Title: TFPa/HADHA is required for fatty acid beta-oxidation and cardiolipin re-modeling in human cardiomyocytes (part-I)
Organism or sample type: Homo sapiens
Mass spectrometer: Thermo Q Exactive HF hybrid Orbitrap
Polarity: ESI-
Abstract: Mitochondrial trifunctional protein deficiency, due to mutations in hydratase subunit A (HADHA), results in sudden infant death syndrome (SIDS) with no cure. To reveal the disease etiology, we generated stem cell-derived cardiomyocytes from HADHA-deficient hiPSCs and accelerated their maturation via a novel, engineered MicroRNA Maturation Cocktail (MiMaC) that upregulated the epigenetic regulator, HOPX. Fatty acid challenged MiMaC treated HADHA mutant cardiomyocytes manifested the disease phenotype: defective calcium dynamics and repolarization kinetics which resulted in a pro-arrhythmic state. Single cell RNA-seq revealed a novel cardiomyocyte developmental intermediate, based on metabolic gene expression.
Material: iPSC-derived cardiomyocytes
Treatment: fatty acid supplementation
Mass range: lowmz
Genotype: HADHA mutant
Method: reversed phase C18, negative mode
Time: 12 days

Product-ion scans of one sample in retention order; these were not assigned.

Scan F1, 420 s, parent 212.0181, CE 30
peak_list = {92.0493: 30, 134.0273: 6, 136.0425: 20, 141.0003: 29, 146.0965: 49, 148.1122: 100, 156.0112: 22}

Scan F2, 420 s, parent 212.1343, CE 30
peak_list = {92.0492: 27, 134.0271: 6, 136.0427: 22, 141.0003: 32, 146.0964: 44, 148.1121: 100, 156.0114: 22, 212.1372: 7}

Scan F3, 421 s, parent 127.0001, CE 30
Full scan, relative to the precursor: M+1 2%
peak_list = {100.6733: 100}

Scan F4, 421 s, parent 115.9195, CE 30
peak_list = {72.9065: 7, 89.0131: 50, 91.0413: 7, 99.9245: 16, 115.9195: 100}

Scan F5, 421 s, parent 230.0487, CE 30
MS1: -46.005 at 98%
peak_list = {98.0517: 39, 99.1229: 44, 133.0542: 46, 155.8453: 46, 184.0425: 52, 214.2116: 45, 215.1382: 46, 219.2519: 100}

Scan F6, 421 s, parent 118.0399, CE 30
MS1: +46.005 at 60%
peak_list = {91.0289: 52, 100.9249: 34, 118.0398: 100}

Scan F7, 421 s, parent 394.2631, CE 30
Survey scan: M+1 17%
peak_list = {138.1186: 40, 181.4265: 47, 217.5377: 100}

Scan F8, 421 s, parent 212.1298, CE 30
peak_list = {92.0492: 34, 134.0267: 7, 136.0424: 23, 141.0003: 32, 146.0965: 48, 148.1121: 100, 156.0114: 21, 212.1328: 5}

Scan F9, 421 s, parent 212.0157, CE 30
peak_list = {92.0493: 32, 136.0425: 21, 141.0004: 30, 146.0965: 48, 148.1121: 100, 156.0116: 21}

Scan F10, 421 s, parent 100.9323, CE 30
peak_list = {83.9293: 1, 84.9767: 1, 100.9324: 100}

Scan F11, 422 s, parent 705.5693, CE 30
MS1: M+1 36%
peak_list = {97.9589: 9, 178.9272: 9, 251.2471: 12, 304.2407: 19, 334.1861: 10, 365.3653: 10, 389.3659: 11, 390.3787: 28, 391.3757: 41, 391.4319: 10, 627.5240: 100, 645.5103: 34, 645.6033: 83}

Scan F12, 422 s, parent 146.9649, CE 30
peak_list = {83.2596: 93, 86.0191: 94, 87.5089: 90, 106.2434: 94, 127.6310: 100}

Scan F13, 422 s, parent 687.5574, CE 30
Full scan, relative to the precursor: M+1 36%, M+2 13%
peak_list = {97.3721: 70, 102.3198: 69, 144.0922: 59, 304.2629: 100, 536.2950: 62}

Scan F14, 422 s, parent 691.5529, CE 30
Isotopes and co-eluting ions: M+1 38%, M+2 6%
peak_list = {87.4482: 13, 94.7603: 13, 159.6616: 14, 184.4974: 14, 217.9137: 22, 491.8571: 13, 645.6188: 100}

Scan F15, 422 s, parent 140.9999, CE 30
peak_list = {108.0300: 59, 114.0088: 100}

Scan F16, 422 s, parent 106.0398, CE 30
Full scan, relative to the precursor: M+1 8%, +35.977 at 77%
peak_list = {85.1178: 3, 106.0398: 100}

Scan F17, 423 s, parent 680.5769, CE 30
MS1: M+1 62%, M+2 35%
peak_list = {100.8426: 25, 124.6781: 20, 142.6940: 28, 220.3208: 46, 428.0240: 22, 620.5946: 100}

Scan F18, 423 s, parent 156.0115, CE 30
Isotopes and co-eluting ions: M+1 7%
peak_list = {78.9720: 2, 92.0493: 36, 129.0448: 2, 156.0115: 100}

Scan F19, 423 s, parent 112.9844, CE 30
peak_list = {82.7999: 100, 111.1553: 93}

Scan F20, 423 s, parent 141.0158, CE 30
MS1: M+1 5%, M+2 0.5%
peak_list = {88.0672: 52, 111.9745: 52, 141.0195: 100}

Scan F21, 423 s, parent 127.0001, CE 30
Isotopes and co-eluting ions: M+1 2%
peak_list = {85.1518: 94, 113.8456: 100}

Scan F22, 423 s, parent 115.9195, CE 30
peak_list = {89.0133: 39, 99.9245: 14, 113.0194: 6, 115.9194: 100}

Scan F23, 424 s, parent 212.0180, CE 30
peak_list = {92.0493: 29, 134.0271: 5, 136.0426: 22, 141.0002: 27, 146.0964: 48, 148.1122: 100, 156.0116: 20}

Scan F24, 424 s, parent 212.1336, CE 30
peak_list = {92.0493: 31, 136.0428: 23, 141.0004: 29, 146.0964: 49, 148.1121: 100, 156.0116: 19}

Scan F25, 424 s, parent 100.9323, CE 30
peak_list = {74.0998: 1, 100.9323: 100}

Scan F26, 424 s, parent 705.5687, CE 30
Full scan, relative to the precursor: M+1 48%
peak_list = {102.0987: 4, 192.9036: 5, 211.8449: 4, 245.0500: 4, 261.2213: 6, 272.9415: 5, 281.9727: 5, 354.8045: 5, 365.3513: 5, 390.3747: 21, 391.3766: 37, 437.7839: 4, 627.5217: 39, 645.5067: 25, 645.6005: 100}

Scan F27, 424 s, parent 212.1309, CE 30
peak_list = {92.0493: 31, 134.0267: 6, 136.0425: 24, 141.0004: 35, 146.0965: 45, 148.1121: 100, 156.0116: 20}

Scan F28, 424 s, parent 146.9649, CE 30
peak_list = {74.8829: 100, 122.1797: 89}

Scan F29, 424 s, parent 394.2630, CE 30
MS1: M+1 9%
peak_list = {96.3813: 36, 129.3388: 36, 159.8959: 45, 180.6653: 47, 218.7109: 100, 318.9087: 50}

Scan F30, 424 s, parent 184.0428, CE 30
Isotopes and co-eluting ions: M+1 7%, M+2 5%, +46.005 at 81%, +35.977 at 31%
peak_list = {76.9686: 5, 86.9440: 1, 94.9792: 2, 138.8869: 1, 157.0512: 2, 166.0322: 12, 184.0428: 100}

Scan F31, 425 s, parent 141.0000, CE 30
peak_list = {79.4366: 98, 129.2283: 100}

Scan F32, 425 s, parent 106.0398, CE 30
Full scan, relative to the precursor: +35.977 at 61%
peak_list = {90.5527: 3, 106.0398: 100}

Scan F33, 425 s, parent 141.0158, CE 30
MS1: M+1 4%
peak_list = {77.8864: 28, 89.0577: 25, 114.0090: 40, 115.9196: 32, 141.0193: 100}

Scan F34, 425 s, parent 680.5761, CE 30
peak_list = {74.9619: 25, 166.0310: 28, 304.2535: 53, 471.4424: 24, 485.5490: 28, 497.6915: 25, 620.6004: 100}

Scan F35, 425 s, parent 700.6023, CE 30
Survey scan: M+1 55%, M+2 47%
peak_list = {155.8206: 52, 281.2486: 53, 351.7138: 48, 437.7454: 55, 664.6225: 60, 700.5968: 100}

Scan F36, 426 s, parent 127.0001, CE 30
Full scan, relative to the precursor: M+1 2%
peak_list = {78.3229: 82, 85.5266: 87, 107.5380: 100}

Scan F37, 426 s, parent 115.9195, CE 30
peak_list = {89.0134: 42, 99.9250: 14, 111.0931: 7, 115.9196: 100}

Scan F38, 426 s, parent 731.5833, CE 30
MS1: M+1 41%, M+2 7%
peak_list = {144.0143: 6, 255.2328: 69, 256.2361: 26, 283.2641: 100, 284.2665: 75, 307.0879: 7, 311.2955: 84, 312.2990: 87, 345.0737: 8, 731.5809: 87}

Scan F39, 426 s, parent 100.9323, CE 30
peak_list = {79.0868: 1, 100.9324: 100}

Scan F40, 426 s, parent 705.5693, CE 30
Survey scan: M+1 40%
peak_list = {105.0331: 10, 391.3779: 21, 575.3533: 11, 615.5938: 10, 627.5214: 97, 645.5267: 100, 645.6127: 71}

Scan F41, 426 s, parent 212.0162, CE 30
peak_list = {92.0493: 28, 134.0269: 7, 136.0429: 22, 141.0004: 30, 146.0965: 44, 148.1122: 100, 156.0114: 24}

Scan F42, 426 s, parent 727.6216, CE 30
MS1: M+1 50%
peak_list = {88.9335: 58, 110.0794: 58, 159.9165: 69, 246.8906: 62, 357.2295: 71, 595.3893: 100}

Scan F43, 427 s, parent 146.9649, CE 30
peak_list = {83.4104: 88, 95.3092: 100}

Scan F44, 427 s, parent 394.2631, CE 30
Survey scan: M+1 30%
peak_list = {73.7021: 25, 110.0931: 27, 110.4779: 25, 168.2164: 25, 217.5374: 100}

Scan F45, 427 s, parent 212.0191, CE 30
peak_list = {92.0493: 31, 136.0425: 21, 141.0002: 29, 146.0964: 43, 148.1121: 100, 156.0115: 18}

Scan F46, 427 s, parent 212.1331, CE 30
peak_list = {92.0493: 27, 136.0427: 22, 141.0003: 29, 146.0965: 42, 148.1122: 100, 156.0112: 19, 212.1345: 6}

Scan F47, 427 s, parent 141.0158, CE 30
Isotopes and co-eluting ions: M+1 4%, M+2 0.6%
peak_list = {74.1491: 67, 80.3912: 84, 84.5264: 93, 90.3289: 80, 95.2823: 71, 141.0186: 100}

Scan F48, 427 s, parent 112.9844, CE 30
peak_list = {71.0670: 75, 74.9635: 75, 77.0872: 96, 87.1167: 81, 89.9596: 93, 91.0304: 100, 94.8653: 76, 97.0287: 76, 97.1142: 83, 107.1331: 78, 108.1378: 73}

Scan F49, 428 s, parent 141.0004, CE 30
peak_list = {141.0189: 100, 141.0444: 36}

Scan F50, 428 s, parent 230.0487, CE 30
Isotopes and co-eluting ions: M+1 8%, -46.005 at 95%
peak_list = {99.7768: 47, 101.3286: 47, 184.0431: 75, 204.8483: 40, 214.9848: 47, 220.6656: 100}

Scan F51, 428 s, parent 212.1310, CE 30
peak_list = {92.0493: 28, 136.0425: 22, 141.0005: 28, 146.0965: 47, 148.1121: 100, 156.0115: 20}

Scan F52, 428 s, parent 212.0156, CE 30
peak_list = {92.0493: 29, 134.0273: 6, 136.0427: 21, 141.0004: 29, 146.0966: 48, 148.1122: 100, 156.0116: 18, 212.0123: 7}

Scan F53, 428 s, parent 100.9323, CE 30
peak_list = {99.9246: 78, 100.9122: 1, 100.9323: 100}

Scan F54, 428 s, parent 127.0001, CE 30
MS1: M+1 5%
peak_list = {126.9036: 100}

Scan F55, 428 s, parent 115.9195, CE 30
peak_list = {89.0133: 58, 89.1192: 8, 99.9247: 15, 115.9197: 100}

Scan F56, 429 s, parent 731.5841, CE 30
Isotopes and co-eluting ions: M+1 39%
peak_list = {283.2641: 49, 284.2689: 100, 287.2752: 27, 397.3907: 23, 515.6047: 23, 731.5781: 51}

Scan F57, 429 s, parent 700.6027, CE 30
peak_list = {80.9985: 65, 139.0571: 71, 281.2492: 100, 322.2405: 85, 467.4597: 79}

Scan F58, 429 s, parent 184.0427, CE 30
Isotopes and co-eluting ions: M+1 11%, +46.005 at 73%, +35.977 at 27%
peak_list = {76.9686: 5, 94.9789: 2, 130.9756: 1, 144.0309: 1, 157.0513: 2, 166.0322: 12, 176.1172: 1, 182.0261: 1, 184.0427: 100}

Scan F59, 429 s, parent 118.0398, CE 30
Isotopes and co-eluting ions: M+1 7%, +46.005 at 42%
peak_list = {91.0290: 45, 100.9250: 19, 115.0431: 8, 118.0400: 100}

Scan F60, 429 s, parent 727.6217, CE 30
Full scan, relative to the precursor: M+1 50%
peak_list = {108.9039: 60, 141.8438: 59, 435.8109: 58, 595.3893: 100}
